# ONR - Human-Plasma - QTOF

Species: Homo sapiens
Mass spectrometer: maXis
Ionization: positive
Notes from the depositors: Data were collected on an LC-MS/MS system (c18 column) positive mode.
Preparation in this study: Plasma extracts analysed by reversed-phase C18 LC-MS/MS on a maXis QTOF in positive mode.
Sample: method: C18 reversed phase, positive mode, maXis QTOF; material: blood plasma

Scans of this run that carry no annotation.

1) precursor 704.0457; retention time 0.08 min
-----
[582.014] 5
[602.023] 11
[644.009] 100
[645.016] 13
-----

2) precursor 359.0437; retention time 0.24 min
-----
[126.974] 8
[132.003] 18
[146.019] 12
[160.035] 6
[189.060] 5
[199.990] 33
[204.025] 27
[226.008] 6
[243.033] 7
[255.033] 25
[257.048] 16
[269.049] 100
[270.051] 7
[283.029] 5
[287.061] 5
[301.038] 39
[315.056] 7
[359.044] 68
-----

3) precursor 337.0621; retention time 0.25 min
-----
[132.003] 48
[138.053] 12
[146.019] 38
[160.035] 10
[175.045] 19
[178.009] 23
[189.061] 8
[203.077] 30
[204.025] 71
[217.056] 8
[221.051] 9
[221.086] 6
[233.051] 19
[247.064] 10
[261.045] 12
[279.056] 65
[280.059] 7
[337.062] 100
-----

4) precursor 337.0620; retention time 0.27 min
-----
[103.984] 6
[120.003] 6
[132.003] 68
[138.052] 11
[146.019] 46
[160.033] 16
[175.045] 23
[178.009] 30
[203.076] 39
[204.024] 80
[217.055] 10
[221.050] 14
[221.088] 9
[233.051] 26
[247.064] 14
[261.045] 20
[279.056] 83
[337.061] 100
-----

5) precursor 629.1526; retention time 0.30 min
-----
[160.061] 3
[315.080] 10
[337.062] 100
[338.065] 12
-----

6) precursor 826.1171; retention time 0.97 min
-----
[188.071] 33
[189.076] 4
[205.097] 12
[249.063] 3
[622.029] 100
[623.032] 11
-----

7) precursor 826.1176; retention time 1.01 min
-----
[188.071] 34
[189.074] 8
[205.096] 16
[622.029] 100
[623.034] 14
-----

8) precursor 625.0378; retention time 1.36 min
-----
[477.989] 4
[540.006] 11
[558.018] 4
[622.029] 100
[623.031] 18
-----

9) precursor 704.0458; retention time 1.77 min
-----
[499.020] 5
[602.014] 9
[644.011] 100
[645.011] 21
-----

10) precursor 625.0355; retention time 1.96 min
-----
[477.990] 4
[540.007] 11
[558.018] 4
[622.029] 100
[623.032] 18
-----

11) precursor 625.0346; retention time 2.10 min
-----
[477.990] 4
[540.006] 12
[558.018] 4
[622.029] 100
[623.031] 19
-----

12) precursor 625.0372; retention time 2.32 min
-----
[477.989] 4
[540.007] 11
[558.018] 3
[622.029] 100
[623.032] 17
-----

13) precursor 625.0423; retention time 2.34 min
-----
[477.989] 4
[540.006] 12
[558.018] 4
[622.029] 100
[623.032] 19
-----

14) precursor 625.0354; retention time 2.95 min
-----
[477.989] 4
[540.007] 11
[558.017] 3
[622.029] 100
[623.032] 19
-----

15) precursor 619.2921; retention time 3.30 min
-----
[269.936] 4
[289.940] 6
[290.933] 4
[291.939] 4
[331.955] 12
[351.961] 8
[353.955] 5
[373.962] 4
[393.971] 19
[413.978] 14
[415.972] 15
[455.987] 19
[457.984] 6
[475.995] 22
[477.988] 41
[540.006] 100
[541.005] 9
[558.018] 28
-----

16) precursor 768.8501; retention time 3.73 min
-----
[145.062] 22
[159.076] 35
[175.118] 29
[187.071] 76
[256.091] 19
[274.105] 47
[313.115] 26
[442.156] 19
[445.252] 81
[446.152] 26
[460.166] 28
[574.296] 52
[632.213] 17
[645.330] 100
[646.325] 20
[758.415] 64
[759.417] 18
[768.851] 28
-----

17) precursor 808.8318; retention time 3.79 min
-----
[175.119] 19
[256.093] 40
[313.114] 40
[354.070] 19
[428.141] 21
[442.156] 33
[445.250] 69
[446.254] 18
[540.132] 17
[574.295] 55
[645.331] 100
[646.334] 39
[666.811] 23
[758.413] 40
[759.419] 27
[759.842] 43
[760.346] 39
[808.831] 57
-----

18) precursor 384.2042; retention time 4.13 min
-----
[89.061] 16
[120.083] 21
[201.050] 16
[214.910] 15
[313.202] 20
[384.201] 100
-----

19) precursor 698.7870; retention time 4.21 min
-----
[110.073] 5
[120.081] 100
[121.086] 6
[159.079] 5
[177.087] 49
[207.113] 7
[230.078] 9
[235.110] 14
[240.136] 8
[244.096] 7
[268.134] 6
[295.139] 5
[337.149] 10
[354.177] 5
[382.177] 9
[445.169] 5
[497.196] 15
[644.013] 7
-----

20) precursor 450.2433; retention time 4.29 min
-----
[89.059] 2
[133.084] 7
[144.077] 2
[204.956] 3
[273.163] 2
[304.189] 3
[447.233] 11
[447.738] 4
[448.231] 4
[450.244] 100
-----

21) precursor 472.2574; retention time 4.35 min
-----
[89.060] 4
[99.985] 3
[140.068] 3
[144.079] 3
[164.072] 3
[177.109] 4
[469.247] 6
[469.749] 6
[472.256] 100
-----

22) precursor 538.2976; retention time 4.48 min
-----
[133.086] 6
[177.112] 4
[250.175] 2
[535.287] 5
[536.294] 4
[538.297] 100
-----

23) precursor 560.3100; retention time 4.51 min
-----
[89.054] 3
[133.087] 3
[144.078] 4
[177.113] 2
[199.015] 2
[387.215] 2
[557.301] 3
[557.806] 3
[560.308] 100
-----

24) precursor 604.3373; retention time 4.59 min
-----
[89.058] 4
[133.088] 4
[177.114] 4
[539.260] 4
[601.322] 4
[601.845] 4
[604.338] 100
-----

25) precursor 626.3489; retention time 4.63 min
-----
[478.991] 4
[541.009] 9
[542.014] 3
[559.019] 4
[622.028] 3
[623.033] 100
[624.034] 27
[626.346] 15
-----

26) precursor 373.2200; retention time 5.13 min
-----
[247.932] 7
[270.472] 7
[276.480] 5
[290.478] 5
[297.491] 12
[297.989] 6
[373.219] 100
-----

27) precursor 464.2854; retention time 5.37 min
-----
[185.134] 10
[215.180] 9
[302.249] 100
[303.250] 16
[320.261] 13
-----

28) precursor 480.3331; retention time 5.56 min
-----
[299.120] 5
[316.262] 44
[317.269] 20
[334.276] 6
[480.331] 100
-----

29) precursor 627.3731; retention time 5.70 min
-----
[157.085] 5
[191.101] 6
[255.213] 5
[397.311] 22
[415.319] 24
[416.326] 10
[542.015] 8
[560.031] 5
[624.034] 100
[625.036] 9
-----

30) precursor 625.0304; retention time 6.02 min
-----
[477.989] 4
[540.007] 11
[558.018] 4
[622.029] 100
[623.031] 18
-----

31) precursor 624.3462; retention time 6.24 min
-----
[477.990] 4
[540.007] 12
[558.018] 4
[622.029] 100
-----

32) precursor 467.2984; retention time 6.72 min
-----
[223.097] 4
[268.869] 6
[373.223] 5
[465.280] 11
[467.298] 100
-----

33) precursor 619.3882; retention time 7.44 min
-----
[269.938] 7
[289.943] 5
[290.929] 6
[331.954] 15
[351.961] 9
[353.956] 5
[393.970] 24
[395.966] 7
[413.976] 15
[415.972] 14
[439.321] 10
[455.988] 18
[457.989] 6
[475.995] 23
[477.990] 44
[540.006] 100
[541.011] 8
[558.016] 32
-----

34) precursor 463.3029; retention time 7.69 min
-----
[165.093] 12
[343.226] 8
[345.239] 12
[463.305] 100
-----

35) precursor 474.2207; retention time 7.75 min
-----
[80.947] 16
[119.087] 16
[140.037] 100
-----

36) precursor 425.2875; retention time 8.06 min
-----
[80.949] 6
[281.128] 14
[309.133] 6
[311.291] 7
[339.224] 5
[355.211] 5
[365.190] 19
[366.198] 18
[425.286] 100
-----

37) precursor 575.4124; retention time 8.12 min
-----
[256.822] 2
[575.413] 100
-----

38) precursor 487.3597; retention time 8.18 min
-----
[80.949] 4
[82.945] 3
[263.047] 34
[319.109] 77
[320.114] 10
[375.173] 100
[376.175] 29
[377.173] 4
[431.240] 12
[432.237] 9
[487.361] 35
-----

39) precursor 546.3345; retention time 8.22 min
-----
[140.068] 4
[197.075] 3
[263.049] 6
[264.054] 5
[317.178] 3
[319.111] 32
[375.172] 100
[376.177] 22
[431.235] 31
[432.241] 13
[487.304] 7
[509.280] 19
[510.288] 6
-----

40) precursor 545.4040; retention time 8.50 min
-----
[80.946] 3
[284.269] 3
[542.435] 3
[545.404] 100
-----

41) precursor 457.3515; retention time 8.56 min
-----
[80.949] 7
[196.864] 6
[343.224] 23
[344.226] 6
[345.241] 9
[457.350] 100
-----

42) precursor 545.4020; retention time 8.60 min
-----
[137.056] 3
[375.169] 4
[545.404] 100
-----

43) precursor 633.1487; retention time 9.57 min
-----
[223.066] 5
[224.063] 3
[225.043] 1
[225.061] 2
[227.041] 2
[269.000] 2
[283.048] 2
[285.010] 2
[287.011] 2
[300.066] 2
[342.777] 1
[355.070] 5
[356.071] 5
[357.067] 11
[358.075] 2
[359.030] 2
[373.099] 3
[633.149] 100
-----

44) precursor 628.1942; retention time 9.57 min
-----
[223.064] 59
[224.063] 15
[225.046] 28
[267.000] 21
[281.051] 27
[285.010] 31
[286.011] 10
[299.063] 53
[300.063] 13
[301.062] 10
[341.015] 9
[355.070] 100
[356.070] 42
[357.067] 23
[359.030] 23
[360.029] 13
[371.099] 22
[372.099] 16
-----

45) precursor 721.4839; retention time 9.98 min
-----
[80.949] 8
[123.042] 5
[184.888] 11
[197.080] 6
[211.094] 7
[283.115] 5
[284.813] 6
[329.156] 9
[533.390] 9
[721.486] 100
-----

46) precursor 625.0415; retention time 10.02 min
-----
[477.989] 5
[540.006] 12
[558.019] 4
[622.029] 100
[623.032] 19
-----

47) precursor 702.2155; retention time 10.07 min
-----
[149.045] 11
[223.064] 40
[266.998] 13
[281.051] 17
[285.010] 22
[297.085] 12
[299.063] 37
[341.017] 20
[355.069] 100
[356.071] 44
[357.066] 20
[359.031] 36
[360.033] 12
[371.100] 26
[372.104] 15
[429.087] 22
[431.089] 11
[445.120] 9
-----

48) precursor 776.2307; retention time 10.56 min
-----
[223.062] 26
[224.067] 13
[225.047] 7
[267.001] 13
[281.051] 24
[285.009] 13
[299.062] 38
[341.023] 12
[355.071] 100
[356.070] 42
[357.072] 14
[359.027] 27
[360.031] 14
[371.103] 38
[372.102] 10
[373.096] 12
[429.090] 20
[430.092] 8
-----

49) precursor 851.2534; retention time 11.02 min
-----
[223.063] 23
[225.043] 9
[267.002] 10
[281.051] 10
[285.010] 16
[299.064] 21
[341.018] 15
[355.070] 100
[356.072] 35
[357.068] 25
[359.029] 25
[361.024] 8
[371.102] 45
[373.096] 11
[415.034] 10
[429.090] 19
[430.088] 11
[445.120] 14
-----

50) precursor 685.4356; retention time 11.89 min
-----
[197.079] 1
[685.436] 100
-----

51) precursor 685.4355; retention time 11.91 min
-----
[685.435] 100
-----

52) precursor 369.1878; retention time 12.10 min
-----
[104.991] 30
[123.040] 100
[165.050] 53
[177.092] 33
[179.069] 52
[181.081] 40
[182.085] 30
[183.062] 45
[193.081] 36
[197.076] 33
[209.077] 43
[211.090] 42
[223.092] 32
[237.109] 93
[309.129] 38
[309.166] 30
[367.137] 35
[367.167] 38
-----

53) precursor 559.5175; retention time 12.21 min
-----
[107.966] 3
[123.042] 7
[137.057] 6
[179.073] 2
[181.083] 6
[193.081] 2
[197.078] 3
[207.100] 3
[209.081] 3
[235.129] 2
[237.109] 2
[239.089] 3
[293.172] 3
[295.155] 4
[313.162] 3
[557.299] 3
[557.495] 3
[559.516] 100
-----

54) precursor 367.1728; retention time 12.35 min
-----
[121.062] 41
[123.042] 89
[165.049] 31
[181.085] 64
[183.065] 47
[193.082] 41
[195.072] 39
[217.082] 33
[221.115] 67
[223.094] 78
[237.110] 100
[238.111] 33
[255.120] 47
[307.150] 53
[309.130] 63
[309.162] 34
[365.191] 60
[367.168] 51
-----

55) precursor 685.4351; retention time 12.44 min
-----
[123.043] 8
[137.059] 8
[165.052] 8
[181.086] 8
[195.102] 9
[197.079] 9
[209.078] 7
[223.095] 8
[295.151] 9
[323.153] 7
[329.161] 7
[337.130] 7
[339.134] 7
[381.193] 10
[683.286] 7
[683.344] 10
[683.431] 13
[685.438] 100
-----

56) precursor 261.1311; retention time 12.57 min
-----
[90.979] 6
[105.073] 6
[147.081] 9
[148.096] 6
[149.060] 12
[161.096] 8
[164.108] 8
[189.090] 5
[259.118] 10
[261.131] 100
-----

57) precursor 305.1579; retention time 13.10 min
-----
[80.948] 10
[167.992] 7
[212.242] 4
[303.142] 10
[305.157] 100
-----

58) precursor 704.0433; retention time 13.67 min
-----
[644.011] 100
[645.015] 12
-----

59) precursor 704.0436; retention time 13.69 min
-----
[602.017] 13
[622.029] 8
[644.011] 100
[645.016] 13
-----

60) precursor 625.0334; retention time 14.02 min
-----
[477.986] 4
[540.002] 12
[558.012] 4
[622.023] 100
[623.026] 18
-----
